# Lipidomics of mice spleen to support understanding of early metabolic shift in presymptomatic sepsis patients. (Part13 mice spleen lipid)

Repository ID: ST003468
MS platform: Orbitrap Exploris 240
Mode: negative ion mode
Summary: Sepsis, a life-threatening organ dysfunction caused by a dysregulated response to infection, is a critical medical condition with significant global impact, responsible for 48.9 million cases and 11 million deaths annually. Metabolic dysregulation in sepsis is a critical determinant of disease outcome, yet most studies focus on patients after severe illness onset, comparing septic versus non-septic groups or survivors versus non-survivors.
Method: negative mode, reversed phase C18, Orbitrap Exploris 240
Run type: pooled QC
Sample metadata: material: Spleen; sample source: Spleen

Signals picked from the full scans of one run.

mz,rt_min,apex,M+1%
921.323,2.25,2.6e5,72
655.976,2.26,2.4e6,46
680.058,2.26,1.4e6,61
591.118,2.26,1.3e6,44
670.030,2.26,1.1e6,57
623.090,2.26,9.6e5,50
645.947,2.26,5.9e5,56
1193.187,2.26,4.0e5,104
711.071,2.26,3.9e5,-
609.057,2.26,3.5e5,-
620.072,2.26,3.3e5,-
785.093,2.27,1.8e6,63
734.095,2.27,1.4e6,69
707.076,2.27,9.2e5,55
816.022,2.28,1.6e6,65
210.950,2.28,5.4e5,-
760.995,2.28,3.7e5,-
1262.143,2.28,3.0e5,-
761.996,2.28,2.9e5,-
762.992,2.28,2.9e5,-
805.993,2.29,2.1e6,67
672.004,2.29,2.1e6,56
682.034,2.29,1.7e6,-
683.057,2.29,1.5e6,53
681.096,2.29,6.3e5,55
795.964,2.29,6.0e5,63
710.044,2.29,4.6e5,-
600.109,2.29,4.3e5,54
700.021,2.29,3.6e5,50
701.981,2.29,3.3e5,43
799.959,2.29,3.2e5,51
759.074,2.29,2.9e5,-
1264.136,2.29,2.8e5,68
663.974,2.30,8.2e5,42
256.955,2.30,5.1e5,-
662.976,2.30,4.5e5,-
660.001,2.30,3.5e5,55
1126.167,2.30,2.7e5,108
539.112,2.31,2.8e5,37
449.061,2.32,1.4e6,29
1052.152,2.32,1.1e6,91
537.114,2.32,9.8e5,-
549.090,2.33,1.8e6,-
600.005,2.33,1.0e6,-
591.137,2.33,7.9e5,-
949.194,2.34,2.1e6,-
576.109,2.34,1.9e6,-
201.071,2.34,1.4e6,-
589.976,2.34,1.3e6,-
708.970,2.34,7.7e5,-
974.155,2.34,6.7e5,-
203.074,2.35,2.1e6,-
501.087,2.35,1.5e6,-
551.148,2.35,1.5e6,-
564.040,2.35,1.5e6,-
709.970,2.35,1.3e6,-
710.969,2.35,1.2e6,-
551.086,2.35,1.1e6,-
590.976,2.35,8.9e5,-
594.014,2.35,8.1e5,-
743.138,2.35,6.4e5,-
371.065,2.37,2.7e6,37
947.197,2.37,2.0e6,-
948.196,2.37,1.9e6,-
524.111,2.37,1.9e6,-
533.117,2.37,1.3e6,-
255.770,2.37,9.6e5,-
232.764,2.37,9.5e5,-
253.773,2.37,6.5e5,-
561.040,2.38,1.9e6,46
551.012,2.38,1.6e6,-
706.971,2.38,1.1e6,-
950.193,2.38,1.1e6,-
553.010,2.38,1.0e6,-
696.942,2.38,1.0e6,-
227.495,2.38,6.4e5,-
699.940,2.39,1.0e6,-
811.319,2.40,1.2e6,-
550.091,2.40,7.4e5,-
966.195,2.40,6.9e5,-
568.089,2.41,1.5e6,-
569.086,2.41,9.1e5,-
581.083,2.41,7.6e5,-
1134.222,2.41,7.6e5,-
1012.127,2.41,6.4e5,72
523.080,2.41,4.6e5,-
697.943,2.41,3.3e5,-
392.074,2.41,3.2e5,-
1023.156,2.42,2.1e6,68
1022.155,2.42,2.0e6,-
805.993,2.42,1.2e6,46
731.066,2.42,6.7e5,-
1015.125,2.42,5.7e5,58
733.066,2.42,5.6e5,-
994.204,2.42,5.5e5,84
1186.132,2.42,4.9e5,93
224.028,2.42,2.7e5,-
787.065,2.43,2.8e6,73
445.084,2.43,2.2e6,-
785.093,2.43,1.7e6,73
373.045,2.43,1.3e6,39
797.961,2.43,1.2e6,60
707.076,2.43,1.0e6,-
795.964,2.43,9.6e5,55
734.096,2.43,8.2e5,48
1068.161,2.43,6.5e5,106
1050.169,2.43,5.2e5,-
299.026,2.43,4.3e5,-
993.203,2.43,4.0e5,-
1039.207,2.43,3.7e5,92
595.095,2.44,1.8e6,49
642.015,2.44,1.7e6,49
652.045,2.44,1.2e6,56
447.082,2.44,4.8e5,-
1096.174,2.44,4.8e5,-
637.143,2.44,4.5e5,48
816.022,2.44,4.4e5,62
1098.174,2.44,4.3e5,80
415.092,2.44,3.5e5,-
1087.147,2.44,3.5e5,92
623.955,2.44,3.4e5,-
1060.132,2.44,3.1e5,-
571.111,2.44,3.1e5,-
1234.137,2.44,2.8e5,-
800.960,2.44,2.8e5,-
656.067,2.44,2.7e5,-
680.057,2.45,2.5e6,51
631.986,2.45,1.4e6,45
663.995,2.45,4.1e5,42
635.981,2.45,3.9e5,-
660.000,2.46,1.0e6,49
547.092,2.52,1.6e6,40
566.017,2.52,4.6e5,39
576.046,2.52,4.1e5,30
801.119,2.52,2.7e5,64
681.096,2.55,6.5e5,47
711.072,2.56,8.4e5,59
729.995,2.56,6.3e5,58
710.049,2.56,4.7e5,-
234.761,2.56,4.6e5,-
700.020,2.56,3.8e5,69
740.024,2.56,3.4e5,64
625.984,2.61,1.3e6,41
636.012,2.61,7.4e5,49
615.955,2.61,6.8e5,49
579.062,2.61,4.8e5,48
547.092,2.64,1.1e6,38
566.017,2.64,3.0e5,43
671.099,2.68,2.1e6,59
787.065,2.68,6.2e5,73
833.073,2.68,4.1e5,67
805.993,2.68,3.6e5,69
785.095,2.68,3.6e5,61
465.304,2.70,8.3e5,28
757.073,2.77,3.8e5,66
547.093,2.78,5.1e5,44
221.025,2.78,3.7e5,9
493.242,2.78,2.8e5,-
256.955,2.79,6.9e5,-
680.057,2.80,2.0e6,54
659.999,2.80,1.0e6,49
663.995,2.80,3.6e5,44
210.950,2.84,7.5e5,-
341.049,2.84,2.8e5,-
729.995,2.85,2.6e5,58
745.049,2.88,2.7e6,-
738.014,2.88,1.1e6,38
734.018,2.89,2.4e6,67
847.978,2.89,6.2e5,-
1293.275,2.90,2.1e6,-
1309.203,2.90,2.1e6,120
1277.223,2.90,1.4e6,62
856.010,2.90,6.7e5,-
794.029,2.90,4.5e5,-
635.151,2.91,2.3e6,56
775.105,2.91,6.3e5,62
634.154,2.91,5.0e5,-
751.042,2.91,4.4e5,-
844.981,2.91,4.4e5,-
317.071,2.92,2.2e6,-
680.158,2.92,1.4e6,-
699.049,2.92,1.2e6,64
203.074,2.92,9.7e5,-
857.009,2.92,9.0e5,-
752.044,2.92,7.9e5,-
699.124,2.92,5.4e5,-
848.978,2.92,5.3e5,74
750.045,2.92,5.1e5,-
781.039,2.92,4.7e5,-
509.119,2.92,4.6e5,-
357.085,2.92,3.7e5,-
203.087,2.94,2.5e6,-
433.102,2.94,1.5e6,46
359.084,2.94,1.3e6,-
521.082,2.94,1.2e6,42
731.066,2.94,9.4e5,52
285.065,2.94,8.5e5,-
371.065,2.94,7.4e5,-
320.886,2.94,7.4e5,-
689.138,2.94,5.1e5,-
